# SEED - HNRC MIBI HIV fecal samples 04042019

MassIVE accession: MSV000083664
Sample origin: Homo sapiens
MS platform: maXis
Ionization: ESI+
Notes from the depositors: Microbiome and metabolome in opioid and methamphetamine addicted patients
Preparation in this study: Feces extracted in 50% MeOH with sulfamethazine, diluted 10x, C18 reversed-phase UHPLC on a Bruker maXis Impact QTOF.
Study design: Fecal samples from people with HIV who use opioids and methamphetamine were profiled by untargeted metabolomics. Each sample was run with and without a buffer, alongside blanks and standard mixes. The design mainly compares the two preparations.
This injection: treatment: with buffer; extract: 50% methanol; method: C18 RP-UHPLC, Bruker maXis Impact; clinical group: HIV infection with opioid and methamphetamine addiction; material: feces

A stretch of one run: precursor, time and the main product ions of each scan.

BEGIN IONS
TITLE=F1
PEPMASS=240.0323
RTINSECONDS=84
153.022 5
155.015 9
167.017 7
180.009 11
181.018 100
182.022 11
183.019 6
240.031 68
END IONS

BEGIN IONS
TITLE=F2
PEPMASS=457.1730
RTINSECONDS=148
84.082 9
110.071 7
129.100 7
243.121 7
261.132 13
305.160 7
307.082 17
308.088 6
325.086 12
326.094 8
331.175 5
349.183 50
350.185 10
352.112 5
369.120 11
371.110 5
413.147 8
414.146 7
457.169 100
END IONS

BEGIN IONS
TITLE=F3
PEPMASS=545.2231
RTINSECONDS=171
70.067 8
84.083 4
110.072 4
120.078 7
129.102 12
136.073 11
141.099 5
157.130 5
173.126 6
200.137 5
201.121 10
203.103 6
213.103 5
215.139 10
241.082 6
305.158 7
307.086 13
325.095 6
336.194 4
349.189 6
351.106 8
369.119 14
393.202 7
395.134 6
437.239 32
438.230 4
439.166 5
457.167 5
545.223 100
END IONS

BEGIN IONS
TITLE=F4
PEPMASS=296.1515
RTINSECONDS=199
232.922 96
234.074 100
END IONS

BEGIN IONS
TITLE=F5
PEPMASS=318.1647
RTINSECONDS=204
89.061 82
109.043 44
129.103 48
133.084 70
150.090 56
161.062 51
189.050 100
277.098 63
END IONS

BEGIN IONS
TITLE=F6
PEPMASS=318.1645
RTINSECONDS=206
89.061 100
110.071 79
120.081 79
241.101 82
302.046 92
315.656 89
END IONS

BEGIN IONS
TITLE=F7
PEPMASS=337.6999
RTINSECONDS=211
89.061 100
129.103 17
133.086 93
166.086 41
173.078 20
177.111 41
189.043 29
196.083 42
207.053 24
233.068 55
240.110 31
251.079 21
277.094 43
315.150 27
321.121 29
END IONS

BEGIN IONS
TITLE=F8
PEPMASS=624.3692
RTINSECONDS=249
89.059 4
133.085 7
468.247 4
477.987 4
540.004 11
622.025 100
END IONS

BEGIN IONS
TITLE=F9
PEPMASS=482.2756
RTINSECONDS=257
80.054 10
87.045 8
89.059 62
102.066 14
109.045 17
123.018 15
124.081 15
129.102 16
131.069 10
133.084 100
144.074 40
166.086 14
175.009 23
177.109 47
188.097 8
208.065 11
215.038 8
221.137 21
247.042 91
260.063 11
300.071 15
304.100 42
357.134 12
END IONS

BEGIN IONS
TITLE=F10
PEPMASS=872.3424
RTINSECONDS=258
69.034 9
113.059 39
156.010 10
241.098 8
263.174 7
318.063 8
392.198 100
393.200 26
394.196 6
418.177 4
434.209 21
435.215 5
436.191 8
518.230 18
519.232 6
548.241 5
554.249 28
555.254 10
716.302 17
717.309 4
END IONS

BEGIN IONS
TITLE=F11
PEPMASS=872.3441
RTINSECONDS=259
69.034 11
113.059 34
156.011 6
241.099 6
263.175 7
318.062 9
392.198 100
393.200 22
394.197 7
434.210 19
435.210 5
436.187 8
518.228 18
519.234 6
548.238 4
554.251 29
555.255 8
556.250 6
716.300 16
717.302 6
END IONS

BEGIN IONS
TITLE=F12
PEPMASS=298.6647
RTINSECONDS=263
91.054 19
98.005 25
105.069 7
117.069 18
120.079 16
129.068 10
138.036 100
139.038 7
146.094 4
155.025 11
156.046 9
169.077 13
195.057 13
250.157 73
251.160 15
268.166 6
END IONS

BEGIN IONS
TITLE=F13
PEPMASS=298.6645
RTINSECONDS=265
70.995 6
91.053 17
98.005 28
105.068 8
115.052 5
117.069 17
120.080 15
129.068 11
138.036 100
139.037 8
155.027 11
156.046 9
169.076 11
195.056 9
250.157 68
251.160 13
268.168 8
END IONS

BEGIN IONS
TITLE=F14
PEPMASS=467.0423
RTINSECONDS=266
352.103 7
369.106 100
370.111 31
371.114 4
449.031 22
450.034 6
451.030 23
END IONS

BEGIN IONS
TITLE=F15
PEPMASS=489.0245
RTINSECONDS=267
89.059 11
121.062 32
133.083 6
156.007 10
165.092 5
180.101 5
352.101 7
369.108 100
370.113 37
371.112 16
433.013 6
451.029 83
452.031 43
453.032 5
489.025 31
END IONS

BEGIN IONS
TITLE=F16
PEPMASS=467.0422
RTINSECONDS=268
352.103 7
369.106 100
370.110 30
449.031 18
450.035 5
451.029 18
END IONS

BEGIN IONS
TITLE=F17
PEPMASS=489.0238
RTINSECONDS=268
89.060 9
121.064 16
165.089 7
339.094 7
353.106 5
369.105 100
370.109 42
371.113 9
451.029 81
452.033 33
453.044 6
489.021 24
END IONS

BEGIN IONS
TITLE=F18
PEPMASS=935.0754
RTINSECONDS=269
369.107 8
370.114 10
449.032 100
450.035 22
451.030 84
452.032 20
467.042 47
468.049 11
469.040 47
470.041 10
END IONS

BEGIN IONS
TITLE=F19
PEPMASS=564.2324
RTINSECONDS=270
69.034 16
108.043 7
113.059 25
156.009 100
157.012 10
158.006 6
202.158 6
218.153 7
236.160 4
241.098 31
242.101 4
334.126 5
408.191 45
409.195 10
END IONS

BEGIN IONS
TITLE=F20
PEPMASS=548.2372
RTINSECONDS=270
69.034 20
89.058 16
108.042 10
113.058 31
120.078 7
121.063 100
129.102 6
133.088 12
136.072 6
146.095 5
147.078 13
156.008 57
157.012 12
158.007 7
158.094 6
164.105 5
165.089 37
176.108 4
177.111 8
200.140 7
202.154 14
203.161 4
209.117 6
237.131 5
241.099 42
245.161 4
299.174 21
300.178 4
320.142 6
362.084 5
375.236 4
392.197 51
393.196 13
523.008 5
END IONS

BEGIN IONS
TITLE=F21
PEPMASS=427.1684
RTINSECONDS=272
91.054 100
92.058 6
140.080 12
165.062 5
183.073 8
208.069 7
226.078 5
236.063 18
253.091 4
260.099 5
300.128 8
343.137 83
344.139 18
END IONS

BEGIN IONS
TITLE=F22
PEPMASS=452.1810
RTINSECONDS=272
156.009 31
156.076 10
190.058 19
248.060 5
251.178 6
258.046 100
259.049 22
260.051 6
273.058 20
276.059 6
301.048 13
302.050 8
342.080 18
365.119 62
366.124 15
369.107 22
370.125 9
404.289 12
449.148 27
449.281 12
450.158 7
450.292 21
END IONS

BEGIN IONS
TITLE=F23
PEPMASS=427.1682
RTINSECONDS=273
91.053 100
92.056 11
140.080 11
165.064 5
175.083 7
183.076 5
208.071 7
226.079 9
236.064 10
253.089 7
300.131 9
343.136 56
344.138 19
355.255 4
END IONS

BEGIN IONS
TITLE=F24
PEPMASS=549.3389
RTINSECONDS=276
156.009 4
299.173 67
300.180 100
301.183 21
424.260 13
425.262 18
426.267 7
547.266 5
547.321 5
549.339 27
END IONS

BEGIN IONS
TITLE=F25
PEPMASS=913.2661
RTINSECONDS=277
342.076 8
383.108 16
467.139 100
468.142 23
END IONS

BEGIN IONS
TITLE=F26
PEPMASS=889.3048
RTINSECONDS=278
109.043 29
193.073 23
253.088 17
278.088 7
361.125 98
362.127 27
445.156 100
446.158 49
447.161 6
END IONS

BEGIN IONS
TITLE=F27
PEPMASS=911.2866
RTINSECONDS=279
342.075 7
361.125 9
362.128 7
383.107 15
445.156 16
446.159 17
447.161 5
467.137 100
468.140 24
END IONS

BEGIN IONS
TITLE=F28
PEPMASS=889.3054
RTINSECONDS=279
109.043 27
193.073 22
253.089 16
278.089 7
361.125 96
362.128 25
445.157 100
446.159 44
447.162 6
END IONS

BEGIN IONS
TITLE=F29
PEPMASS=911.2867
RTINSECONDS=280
342.076 7
361.125 8
362.128 6
383.107 15
445.156 13
446.159 14
467.138 100
468.140 24
END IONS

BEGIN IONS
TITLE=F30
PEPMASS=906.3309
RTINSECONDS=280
109.043 7
193.074 8
253.089 5
361.125 41
362.128 8
383.107 7
445.156 100
446.159 24
467.138 45
468.141 5
END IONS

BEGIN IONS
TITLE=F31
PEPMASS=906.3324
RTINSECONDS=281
109.043 7
193.074 8
253.089 5
342.076 4
361.126 43
362.129 9
383.107 9
445.157 100
446.160 24
467.138 53
468.142 5
END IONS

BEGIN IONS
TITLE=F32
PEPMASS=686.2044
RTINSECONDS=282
109.043 100
110.046 7
193.073 16
236.062 15
253.091 16
278.087 9
314.073 6
318.118 5
347.086 15
356.067 31
357.070 8
360.083 6
361.126 99
362.128 21
369.092 8
374.078 29
375.080 6
380.098 12
381.095 8
392.088 37
393.089 8
401.113 12
410.098 67
411.101 14
422.114 55
423.119 8
445.157 59
446.159 12
464.128 77
465.130 10
467.136 5
483.103 27
501.113 55
502.116 12
565.140 5
584.144 11
END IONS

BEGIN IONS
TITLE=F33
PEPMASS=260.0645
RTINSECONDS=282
109.043 100
110.046 5
205.026 9
223.034 15
226.010 7
230.020 6
241.045 16
248.030 27
END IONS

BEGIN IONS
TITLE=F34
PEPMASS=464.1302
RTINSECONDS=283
109.043 18
190.056 13
230.050 15
258.045 100
259.048 9
273.055 22
301.050 14
342.076 21
356.067 5
374.077 4
383.108 47
384.110 6
392.087 5
410.098 9
END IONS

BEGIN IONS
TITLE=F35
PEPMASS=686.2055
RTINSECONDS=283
109.043 100
110.046 7
193.074 16
236.063 17
253.089 15
278.088 6
318.122 8
347.085 10
356.065 31
357.070 8
360.080 6
361.126 97
362.130 23
369.090 7
374.078 28
375.082 6
380.097 6
381.097 6
389.104 7
392.089 35
393.091 8
401.114 8
410.098 67
411.102 15
422.115 62
423.114 6
445.158 60
446.158 16
464.130 86
465.134 14
483.103 27
484.105 7
501.115 52
502.116 11
566.131 6
584.143 5
END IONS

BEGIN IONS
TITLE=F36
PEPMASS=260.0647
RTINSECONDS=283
109.043 100
110.047 8
205.026 5
223.035 14
230.021 9
241.046 9
244.022 7
248.029 24
END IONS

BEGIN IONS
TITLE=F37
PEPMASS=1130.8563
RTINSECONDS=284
109.043 5
193.074 5
361.126 21
422.115 14
445.157 66
446.161 14
464.130 100
465.132 13
501.116 12
686.206 19
686.707 14
687.207 4
843.222 5
927.253 22
928.259 10
END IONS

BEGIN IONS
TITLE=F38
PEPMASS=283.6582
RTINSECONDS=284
91.053 8
109.043 100
110.047 9
117.068 5
120.078 5
129.067 5
140.051 35
183.056 10
205.026 7
208.002 7
223.036 8
226.010 6
230.020 11
241.046 9
244.020 6
248.031 45
249.033 5
250.156 18
251.160 4
266.041 43
267.045 6
END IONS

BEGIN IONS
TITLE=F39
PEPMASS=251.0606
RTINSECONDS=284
84.043 4
109.044 100
110.048 10
165.063 5
183.075 4
188.992 4
205.024 10
208.000 5
208.070 6
223.036 12
226.012 5
230.020 14
241.048 11
244.019 7
248.030 32
END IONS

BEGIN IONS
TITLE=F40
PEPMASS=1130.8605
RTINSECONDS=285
109.044 6
155.068 5
193.075 6
361.127 28
362.130 8
410.098 4
422.119 12
445.159 74
446.160 18
447.163 7
464.131 100
465.131 10
466.126 4
467.143 14
483.104 6
489.127 8
501.122 13
686.205 16
686.711 11
691.197 4
927.258 25
928.252 11
END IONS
